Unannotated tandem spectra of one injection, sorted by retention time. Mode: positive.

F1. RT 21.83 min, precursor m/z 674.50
184.0731,137
313.2738,316
331.2830,496
348.3104,169
353.2651,1000
354.2673,414
369.2381,153
650.4451,164
651.4575,600
652.4556,218
653.4572,238
655.4175,169
657.4340,157
659.4221,172
661.4243,131
663.4739,248
664.4789,120
665.4448,176

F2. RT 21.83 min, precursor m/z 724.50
184.0725,1000
185.0746,91
701.5583,470
702.5536,285
703.4591,76
703.5598,141
704.5646,88
706.5143,227
707.5004,621
708.5005,316
709.5061,131
710.4985,85
711.4021,93
716.5420,132
717.5640,176
718.5815,88
719.5610,145
720.5490,94

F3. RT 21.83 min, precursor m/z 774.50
184.0722,354
185.0758,100
737.4528,97
738.4574,48
739.4586,35
756.5543,80
757.5703,77
758.5660,1000
759.5695,778
760.5792,571
761.5850,260
762.5887,79
766.5638,45
768.5622,38
769.5533,38
770.5391,71
771.5278,50
772.5406,38

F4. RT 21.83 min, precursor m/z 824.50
184.0733,431
761.4501,122
800.5521,73
803.4968,53
804.5518,212
805.5513,152
806.5683,1000
807.5723,481
808.5812,546
809.5862,311
810.5986,377
811.6242,314
812.6249,235
813.6134,112
815.5619,51
820.5270,577
821.5285,313
822.5383,212

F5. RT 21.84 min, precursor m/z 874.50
575.5078,221
599.5043,482
600.5084,286
603.5369,319
627.5375,336
796.5196,290
850.5671,283
851.5771,311
855.5604,255
859.5400,352
860.5345,245
863.5541,276
866.5615,361
869.5630,312
870.4836,213
870.6168,1000
871.6146,695
872.6139,249

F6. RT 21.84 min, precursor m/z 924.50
627.5344,701
628.5338,292
629.5476,187
796.5219,217
901.5201,478
903.5092,237
904.5361,212
905.5668,236
907.5397,222
909.5290,393
910.5916,472
911.6136,375
914.6465,1000
915.6470,723
916.6326,214
919.6049,192
921.4669,230
924.5067,232

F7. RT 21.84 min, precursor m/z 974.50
525.3501,178
529.3365,145
796.5109,213
820.5385,248
953.6313,155
954.6189,599
955.6417,559
956.6442,325
957.6283,220
958.6654,1000
959.6619,587
960.4312,150
960.6476,274
961.4427,247
963.4830,497
964.4831,222
965.4808,202
972.5085,143

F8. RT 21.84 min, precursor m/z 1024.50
535.4066,223
796.5317,264
1000.6710,329
1002.7049,704
1003.6935,573
1004.6178,241
1006.5126,362
1007.6342,417
1009.6349,298
1013.5626,263
1015.6183,309
1017.8080,221
1019.5873,1000
1019.6454,344
1020.5894,388
1021.5829,666
1022.5978,278
1022.7576,477

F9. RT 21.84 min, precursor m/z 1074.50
567.3003,171
575.3787,217
635.3933,244
796.5250,230
798.5234,176
1051.6288,344
1057.6753,303
1060.6249,182
1061.6337,184
1063.6395,563
1064.6310,215
1064.7605,223
1065.6381,285
1065.7812,244
1067.6554,972
1068.6523,1000
1069.6013,246
1070.6670,214

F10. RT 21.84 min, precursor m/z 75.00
53.0022,178
53.0371,56
54.0075,24
55.0568,33
59.0490,1000
60.0477,105
61.0293,80
65.0383,51
69.0444,33
70.0646,51

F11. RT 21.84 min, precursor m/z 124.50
55.0540,209
58.0642,276
59.0494,1000
65.0383,296
67.0529,110
73.0661,179
77.0387,175
79.0545,126
81.0689,133
91.0546,146
93.0581,150
107.0785,139
108.0791,116
109.0080,113
114.0922,104
118.0851,278
121.0290,152
122.0952,234

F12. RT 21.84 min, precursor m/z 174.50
55.0530,203
67.0541,139
73.0644,134
81.0697,144
91.0529,128
93.0656,138
102.0918,138
107.0825,254
130.0673,135
131.0788,138
135.1150,153
149.0232,438
152.1424,136
158.0989,153
158.1532,1000
162.0952,206
163.1454,133
170.0974,133

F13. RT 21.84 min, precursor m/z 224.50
55.0534,247
67.0534,253
79.0533,250
81.0691,294
91.0533,221
93.0683,323
95.0849,234
107.0839,236
121.0997,208
133.1020,254
149.0228,756
163.1473,391
187.1489,207
189.1643,208
205.1576,1000
207.1705,234
217.1073,203
220.1786,251

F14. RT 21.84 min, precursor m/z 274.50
55.0545,57
57.0706,79
67.0550,109
69.0703,79
81.0704,141
83.0861,63
93.0704,49
95.0863,122
121.1025,49
135.1192,61
149.0243,1000
150.0280,94
205.0877,65
219.2123,73
237.2230,50
245.2307,80
263.2398,84
270.2813,55

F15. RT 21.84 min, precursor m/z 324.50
57.0693,182
69.0698,63
71.0850,195
81.0695,118
83.0845,93
85.1005,157
95.0851,180
97.1005,64
109.1008,128
123.1173,130
137.1330,79
239.2378,612
240.2421,224
257.2496,270
312.3636,93
313.2742,1000
314.2794,572
315.2823,128

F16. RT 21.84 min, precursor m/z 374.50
129.0547,23
135.1166,24
149.0247,82
315.2827,95
333.2928,50
337.3119,29
345.2747,24
353.2672,1000
354.2701,404
355.2715,78
357.2772,25
359.3127,25
361.3124,36
363.3040,38
368.3898,24
369.2411,340
370.2439,131
371.2419,68

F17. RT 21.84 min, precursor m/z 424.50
181.1574,253
199.1687,402
377.3371,295
385.3091,366
387.3250,1000
388.3250,311
389.3378,271
401.3367,390
403.3446,766
404.3409,273
405.3380,880
406.3365,323
411.3210,303
413.3400,333
415.3476,277
417.3696,450
419.3319,303
421.3304,431

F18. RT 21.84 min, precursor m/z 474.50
263.2361,417
281.2458,571
395.3498,567
401.3387,313
403.3542,378
413.3394,377
417.3702,1000
418.3728,328
419.3517,417
429.3352,315
431.3531,724
433.3664,336
435.3782,374
447.3456,346
449.3606,608
463.3401,536
465.3586,367
467.3735,411

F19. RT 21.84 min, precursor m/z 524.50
263.2357,339
281.2455,1000
299.2569,362
317.2672,420
475.3831,403
485.3940,418
501.3888,752
502.3944,326
503.4060,949
504.4092,447
505.3266,750
507.3519,556
509.3759,931
515.3700,338
517.3843,427
519.4000,706
521.4174,801
522.4171,376

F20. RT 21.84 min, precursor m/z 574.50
279.2312,719
281.2470,284
503.4115,195
519.4051,237
521.4185,326
539.4286,272
545.4879,179
551.3690,818
552.3745,408
553.3804,369
557.3641,358
559.4686,974
560.4751,395
561.4811,1000
562.4879,378
563.2666,278
563.4175,310
565.4343,219

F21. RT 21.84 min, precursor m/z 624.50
279.2321,438
281.2471,329
601.4821,398
603.5029,544
604.4576,334
605.4313,389
607.4471,470
609.4513,766
610.1835,388
610.4567,305
611.4377,361
615.4426,713
616.4459,442
617.4564,1000
618.4604,435
619.4777,819
620.4804,351
621.4475,661

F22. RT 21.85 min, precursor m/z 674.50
184.0733,217
313.2731,462
331.2849,779
332.2921,217
348.3112,394
353.2660,1000
354.2697,268
369.2401,236
650.4523,201
651.4606,931
652.4650,442
653.4562,296
654.4553,204
657.4349,194
661.4138,284
663.4653,387
664.4541,316
665.4404,251

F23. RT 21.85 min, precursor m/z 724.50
184.0739,1000
701.4337,85
701.5588,535
702.5615,296
703.5474,243
704.5637,85
705.4692,102
706.4993,273
707.5046,667
708.5101,336
709.5046,154
711.4223,96
716.5497,205
717.5595,182
718.5609,151
719.5760,199
720.5658,102
721.4823,160

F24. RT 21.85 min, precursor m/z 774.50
184.0717,372
185.0751,132
737.4499,101
738.4513,56
739.4567,41
756.5525,76
757.5623,63
758.5667,1000
759.5708,714
760.5781,544
761.5847,231
762.5873,73
766.5660,45
768.5685,47
769.5602,42
770.5356,79
771.5331,42
772.5490,34

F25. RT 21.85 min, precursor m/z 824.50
184.0730,404
761.4518,147
800.5410,85
803.4965,127
804.5520,293
805.5638,184
806.5693,1000
807.5751,602
808.5814,572
809.5891,310
810.5989,381
811.6419,231
812.6302,234
813.6286,134
814.5830,71
820.5292,806
821.5309,419
822.5363,304

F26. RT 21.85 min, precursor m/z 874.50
307.2610,171
575.4987,276
599.5023,469
603.5366,391
604.5349,232
627.5339,297
850.5871,257
851.5720,225
854.5234,348
855.5446,287
856.5403,229
859.5554,214
866.5653,286
867.5712,169
869.5457,190
870.6100,1000
871.6147,738
872.6118,292

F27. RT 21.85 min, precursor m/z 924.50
625.5209,245
627.5319,665
628.5423,317
901.5243,515
902.5114,327
904.5804,195
907.5393,220
909.5499,457
910.6046,652
911.5868,243
913.5916,205
914.4579,183
914.6417,1000
915.6436,625
916.6547,189
920.4607,212
922.5132,173
924.5073,209

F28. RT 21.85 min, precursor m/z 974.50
543.2933,236
796.5480,229
820.5239,262
951.4989,298
952.4990,264
954.6489,943
955.6448,370
958.6739,1000
959.6184,434
959.6847,229
961.4637,426
962.6167,235
963.4606,597
963.5146,398
964.5100,377
965.4818,426
966.4932,228
967.6049,252

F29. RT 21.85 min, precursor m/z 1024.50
569.2937,301
599.3170,178
999.7195,197
1001.5847,199
1002.6902,457
1003.7011,282
1004.6606,182
1005.3376,290
1006.6476,183
1008.5710,182
1009.6404,232
1010.6463,249
1014.6517,283
1019.5929,1000
1020.6057,402
1021.5823,300
1022.6537,201
1022.7327,326

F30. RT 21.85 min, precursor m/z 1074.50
504.4221,207
531.3453,280
561.4138,231
575.3651,215
577.3885,386
591.4600,224
599.3972,205
618.4620,255
796.5361,253
1053.8116,249
1061.5948,239
1062.6989,273
1063.6603,506
1064.6478,275
1067.6545,1000
1068.6766,484
1069.6766,215
1070.7947,224

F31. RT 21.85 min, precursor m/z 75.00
51.0232,58
52.0225,21
53.0025,169
53.0388,75
55.0550,46
56.0514,29
58.0668,21
59.0502,1000
60.0501,90
61.0289,147
65.0412,69
69.0451,45
70.0646,88

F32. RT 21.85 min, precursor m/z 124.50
55.0546,230
58.0657,112
59.0491,1000
65.0377,325
73.0642,199
77.0382,201
79.0538,165
91.0545,184
93.0570,135
103.0521,125
106.0655,138
107.0770,141
108.0780,159
109.0115,133
118.0859,340
120.0753,118
121.0899,147
122.0951,180

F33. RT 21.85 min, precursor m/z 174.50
55.0547,275
57.0694,177
67.0530,176
69.0687,219
79.0540,297
81.0690,199
91.0538,241
93.0673,242
102.0907,197
105.0690,161
107.0834,417
135.0490,146
135.1096,254
149.0230,501
149.0966,174
152.0641,145
158.1523,1000
163.1492,144

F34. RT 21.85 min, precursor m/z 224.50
67.0536,385
79.0532,326
81.0695,292
91.0536,294
93.0688,423
95.0843,276
107.0838,247
109.0994,236
121.0992,251
133.0999,315
145.0997,279
149.0231,653
163.1467,485
205.1585,1000
206.1618,229
207.1715,387
219.1765,238
220.1797,320

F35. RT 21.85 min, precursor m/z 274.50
57.0705,69
67.0544,110
69.0710,81
81.0709,157
83.0867,63
95.0871,130
97.1021,62
109.1030,81
121.1021,79
123.1181,74
133.1019,63
135.1175,82
149.0242,1000
150.0278,95
219.2108,62
237.2231,66
245.2291,92
263.2374,149

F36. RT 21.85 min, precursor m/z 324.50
57.0692,189
69.0690,85
71.0845,263
81.0692,157
83.0852,145
85.1004,194
95.0850,275
97.1005,90
109.1006,194
123.1158,146
137.1317,96
221.2267,92
239.2362,622
240.2398,250
257.2475,294
313.2718,1000
314.2783,997
315.2802,233

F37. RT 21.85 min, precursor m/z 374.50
133.0943,28
149.0222,78
313.2792,35
315.2768,74
331.2810,25
333.2852,34
335.2924,27
343.2763,23
345.2814,23
353.2645,1000
354.2691,463
355.2712,85
359.2857,35
361.3089,47
365.2948,35
369.2402,311
370.2419,103
371.2395,69

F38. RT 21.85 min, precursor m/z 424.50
163.1464,259
199.1687,422
319.2642,260
385.3104,339
387.3254,1000
388.3276,302
389.3368,365
401.3396,446
403.3467,793
404.3431,271
405.3395,939
406.3388,269
411.3255,362
413.3402,439
415.3476,382
417.3707,521
419.3453,371
421.3345,345

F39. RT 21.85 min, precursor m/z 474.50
223.1694,372
263.2372,327
281.2462,499
395.3497,517
401.3407,320
403.3561,357
413.3427,356
417.3708,1000
418.3742,369
419.3536,394
431.3541,696
433.3662,325
435.3798,414
447.3485,450
449.3619,569
463.3424,488
465.3576,351
467.3722,475

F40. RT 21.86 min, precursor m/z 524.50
281.2492,847
317.2713,390
475.3855,371
485.3979,426
501.3947,872
502.4000,372
503.4075,999
504.4155,495
505.3317,754
507.3570,573
509.3806,1000
510.3855,358
515.3710,372
517.3901,493
519.4056,803
520.4092,344
521.4199,877
522.4254,370

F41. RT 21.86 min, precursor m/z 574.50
279.2319,664
280.2363,227
281.2479,247
519.4086,209
521.4191,301
539.4304,219
543.4731,189
551.3711,733
552.3779,346
553.3878,301
557.3663,325
559.4684,928
560.4739,461
561.4803,1000
562.4858,344
563.2635,240
563.4189,245
565.4391,179

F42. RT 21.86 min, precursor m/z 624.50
279.2320,284
600.4782,242
601.4769,444
603.5145,332
605.4316,458
607.4400,393
609.4508,742
610.1795,248
610.4538,317
611.4535,294
613.4279,284
615.4433,727
616.4474,417
617.4534,1000
618.4590,482
619.4708,793
620.4811,362
621.4373,635

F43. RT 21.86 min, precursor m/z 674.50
313.2736,463
331.2829,742
332.2874,179
348.3094,372
353.2659,1000
354.2673,318
369.2389,199
650.4406,162
651.4587,784
652.4585,334
653.4519,277
655.4008,214
659.4188,223
661.4271,234
663.4490,471
664.4391,156
665.4338,259
671.4264,176

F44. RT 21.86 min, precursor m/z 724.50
184.0737,1000
701.4526,112
701.5576,478
702.5588,233
703.5704,206
706.5030,262
707.5068,592
708.5070,302
709.5020,257
711.4056,166
715.4444,107
716.5355,201
717.4538,155
717.5527,221
718.5536,151
719.5630,157
721.4905,98
721.5645,86

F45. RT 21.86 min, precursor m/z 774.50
184.0718,353
185.0750,86
737.4515,79
738.4517,42
739.4595,36
756.5515,70
757.5659,76
758.5671,1000
759.5706,686
760.5801,534
761.5861,218
762.5876,62
763.5863,25
766.5667,39
767.5539,29
768.5500,39
770.5473,54
772.5655,29

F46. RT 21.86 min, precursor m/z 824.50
184.0729,410
761.4521,136
762.4455,73
803.4919,136
804.5520,240
805.5525,164
806.5704,1000
807.5756,597
808.5853,544
809.5908,238
810.6001,339
811.6290,279
812.6344,200
813.6232,81
818.5803,72
820.5258,666
821.5303,352
822.5325,259

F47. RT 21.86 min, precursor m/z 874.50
575.5037,260
599.5029,507
600.4993,248
603.5316,331
627.5315,296
796.5166,259
850.5703,432
851.5391,322
854.5334,399
855.5656,267
857.5422,270
859.5430,286
866.5688,529
867.5941,301
869.5471,269
870.6132,1000
871.6116,578
872.6085,241

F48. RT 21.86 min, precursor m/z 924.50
627.5350,696
628.5359,308
629.5551,179
901.5215,576
902.5239,306
903.5206,209
904.4991,234
909.5629,333
910.5958,758
911.4403,179
911.6106,274
912.6163,180
914.6401,1000
915.6263,530
916.6534,262
919.6006,204
920.4832,207
922.4971,192

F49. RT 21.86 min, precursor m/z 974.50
796.5264,213
820.5401,357
954.6336,1000
955.5552,225
955.6417,621
956.6727,251
957.6324,309
958.6669,948
959.6620,654
960.6025,234
960.6674,277
961.4678,301
961.5854,368
963.4794,604
964.4817,555
964.6234,295
970.4575,227
972.6321,236

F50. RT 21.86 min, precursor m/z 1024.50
798.5286,201
1001.5969,190
1002.6858,939
1003.6721,503
1004.7024,261
1007.6752,192
1011.6032,411
1013.5861,191
1013.6656,454
1015.5986,218
1016.5312,192
1018.4976,296
1019.5961,1000
1020.5973,369
1020.6748,298
1021.6128,333
1022.4214,210
1022.5873,219

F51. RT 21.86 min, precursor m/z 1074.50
525.3690,217
561.3198,272
575.3683,236
581.3688,211
597.3587,224
599.3815,240
615.3421,226
1050.7224,218
1063.6232,818
1064.5984,199
1065.6714,244
1067.6022,398
1067.6586,913
1068.6382,1000
1069.6306,287
1069.7903,199
1071.6653,322
1071.7335,220

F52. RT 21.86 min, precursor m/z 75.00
50.0155,22
51.0217,41
53.0015,123
53.0389,60
54.0016,26
55.0538,78
56.0483,48
57.0312,29
58.0264,51
59.0493,1000
60.0509,89
60.0823,20
61.0296,97
65.0387,44
67.0542,49
69.0437,78
70.0638,54

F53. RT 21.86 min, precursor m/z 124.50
55.0548,242
58.0652,288
59.0498,1000
65.0389,369
67.0542,157
73.0646,284
77.0389,172
79.0549,166
91.0531,190
93.0489,196
107.0722,163
108.0773,149
114.0905,205
118.0865,529
119.0883,156
121.0279,224
121.0853,157
122.0928,283

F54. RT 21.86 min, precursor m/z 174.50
55.0555,221
77.0391,167
79.0554,259
81.0718,163
91.0562,249
93.0672,228
102.0936,146
107.0869,251
135.1010,154
135.1203,128
149.0255,420
149.0965,199
158.0994,174
158.1555,1000
159.0887,169
159.1581,128
162.1232,135
163.1484,160

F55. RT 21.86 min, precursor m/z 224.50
67.0549,367
81.0700,374
91.0556,299
93.0705,524
95.0858,466
107.0851,315
109.1015,230
119.0860,240
121.1011,317
133.1008,235
145.1023,259
149.0241,742
163.1497,520
189.1662,227
205.1607,1000
207.1756,309
217.1078,220
220.1845,252

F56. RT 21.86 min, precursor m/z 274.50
55.0555,71
57.0710,92
67.0554,106
69.0709,82
81.0712,152
83.0862,63
95.0870,145
97.1029,70
109.1033,74
123.1185,77
135.1168,85
147.1172,67
149.0242,1000
150.0284,104
219.2126,90
245.2288,95
263.2401,137
270.2809,67

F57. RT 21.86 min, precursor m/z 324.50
57.0695,148
69.0697,42
71.0849,140
81.0693,68
83.0851,66
85.1006,97
95.0848,122
109.1004,92
123.1162,108
137.1320,67
221.2274,65
239.2374,562
240.2401,188
257.2475,212
312.3608,108
313.2732,1000
314.2770,506
315.2800,101

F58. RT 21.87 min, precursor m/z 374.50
149.0231,74
313.2744,24
315.2791,95
327.2523,26
333.2890,53
347.2923,25
353.2668,1000
354.2698,466
355.0703,31
355.2745,92
359.2898,30
361.2997,37
363.3054,44
364.3196,29
365.2959,25
369.2412,267
370.2432,100
371.2423,49

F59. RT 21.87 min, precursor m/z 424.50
163.1496,251
181.1591,263
199.1690,463
375.3212,278
385.3094,355
387.3265,954
388.3282,312
389.3388,286
401.3351,353
403.3430,686
405.3372,1000
406.3397,313
411.3256,368
413.3407,294
415.3373,340
417.3670,555
419.3452,336
421.3314,430

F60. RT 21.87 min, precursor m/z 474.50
263.2397,299
281.2496,353
377.3430,275
395.3534,478
403.3599,290
413.3458,299
417.3752,1000
418.3801,328
419.3563,342
431.3577,601
433.3698,289
435.3842,378
447.3500,339
449.3654,497
455.3691,294
463.3460,418
465.3610,302
467.3780,313

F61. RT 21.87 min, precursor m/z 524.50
281.2506,863
317.2716,371
467.3892,339
475.3908,433
485.3987,390
501.3972,813
502.4011,332
503.4124,1000
504.4166,462
505.3335,677
507.3581,543
509.3820,765
513.3620,331
515.3773,371
517.3895,513
519.4059,761
521.4247,830
522.4271,378

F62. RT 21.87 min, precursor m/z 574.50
279.2344,667
281.2496,310
519.4109,178
521.4235,266
543.4805,184
545.4916,198
551.3741,770
552.3810,359
553.3943,274
555.3555,177
557.3660,357
559.4715,988
560.4760,453
561.4852,1000
562.4893,410
563.2682,237
563.4228,301
565.4458,176

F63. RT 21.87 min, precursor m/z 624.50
279.2321,498
281.2480,440
547.4810,286
601.4820,336
604.4692,270
605.4352,350
607.4412,398
608.4470,273
609.4496,871
610.1821,329
610.4550,399
615.4377,648
616.4457,382
617.4562,1000
618.4591,412
619.4742,743
620.4766,334
621.4547,592

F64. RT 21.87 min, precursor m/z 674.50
184.0741,242
313.2733,407
331.2852,762
348.3117,398
353.2653,1000
354.2656,247
369.2392,278
651.4631,850
652.4639,493
653.4413,356
654.4470,208
655.4160,238
659.4066,278
661.4266,275
663.4600,614
664.4611,271
665.4446,269
666.4556,187

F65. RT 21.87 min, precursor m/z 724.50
184.0755,1000
185.0786,96
701.4199,112
701.5648,460
702.5684,281
703.5651,153
705.5056,109
706.5098,205
707.5101,575
708.5077,312
709.5032,199
710.5192,76
716.5534,230
717.5552,298
718.5805,99
719.5677,137
720.5717,90
721.5097,169

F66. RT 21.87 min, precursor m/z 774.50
184.0744,352
185.0782,98
737.4545,66
739.4653,25
756.5587,64
757.5566,51
758.5723,1000
759.5759,648
760.5845,498
761.5894,204
762.5935,68
766.5660,49
767.5726,35
768.5590,30
769.5704,25
770.5946,27
771.5411,36
772.5726,30

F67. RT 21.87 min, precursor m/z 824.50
184.0740,384
761.4567,149
800.5369,79
803.4950,201
804.5481,302
805.5569,187
806.5684,1000
807.5731,541
808.5832,543
809.5856,252
810.5973,369
811.6281,246
812.6312,226
813.6162,92
818.5378,82
820.5276,812
821.5314,403
822.5348,293

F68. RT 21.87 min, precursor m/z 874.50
575.5045,220
599.5009,438
600.5139,176
603.5353,222
627.5335,310
796.5263,216
850.5818,413
851.5361,345
853.5876,249
854.5531,207
858.5605,298
861.5464,185
866.5822,375
867.5681,240
869.5598,292
870.6154,1000
871.6134,433
872.6155,243

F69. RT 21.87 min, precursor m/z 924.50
627.5300,879
628.5372,328
901.5084,517
902.5095,326
903.5168,252
904.4854,179
907.5259,196
909.5491,308
910.5982,842
911.5796,335
912.4624,189
912.5981,179
913.6089,156
914.6382,1000
915.6466,616
916.6530,177
919.5786,215
921.4667,197

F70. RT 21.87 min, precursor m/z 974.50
523.2785,165
954.6299,1000
955.6371,528
957.6434,224
958.6624,669
959.6497,462
960.5973,245
960.6706,211
961.4628,318
961.6670,158
962.4778,319
963.4686,631
963.5829,199
964.4844,331
965.4954,471
970.3671,212
971.5836,186
972.4597,159

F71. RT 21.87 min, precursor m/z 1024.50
509.3634,282
533.3676,288
551.3576,311
577.3843,343
1000.6939,361
1001.6550,543
1002.6899,1000
1003.6021,352
1003.6449,329
1003.6986,500
1004.6894,374
1008.5992,305
1011.6557,271
1013.5481,295
1019.5814,961
1020.5967,526
1021.7486,309
1022.7466,470

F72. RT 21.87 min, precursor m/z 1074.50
631.3038,188
796.5043,162
1050.5922,161
1053.6595,219
1054.8009,146
1057.5554,154
1059.5116,178
1061.6759,221
1063.6162,417
1064.6049,245
1065.4105,146
1065.6138,285
1067.6575,1000
1068.6295,468
1069.6155,205
1070.5914,172
1071.5962,148
1071.6918,236

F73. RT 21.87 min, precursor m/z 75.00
51.0234,37
53.0027,152
53.0390,49
55.0545,54
59.0500,1000
60.0479,84
61.0278,114
65.0386,53
69.0428,74
70.0631,24
72.0810,23

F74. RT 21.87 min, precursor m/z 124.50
55.0551,174
59.0501,1000
65.0396,455
73.0645,212
77.0397,286
79.0527,201
89.0638,178
91.0547,304
93.0632,138
105.0722,139
107.0795,148
108.0796,157
109.0117,253
118.0865,511
120.0798,165
121.0291,228
121.0995,157
122.0974,254

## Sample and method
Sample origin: Homo sapiens
MS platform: TripleTOF 5600+
Run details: material: serum; method: SWATH positive mode; clinical group: NASH without carcinoma
Data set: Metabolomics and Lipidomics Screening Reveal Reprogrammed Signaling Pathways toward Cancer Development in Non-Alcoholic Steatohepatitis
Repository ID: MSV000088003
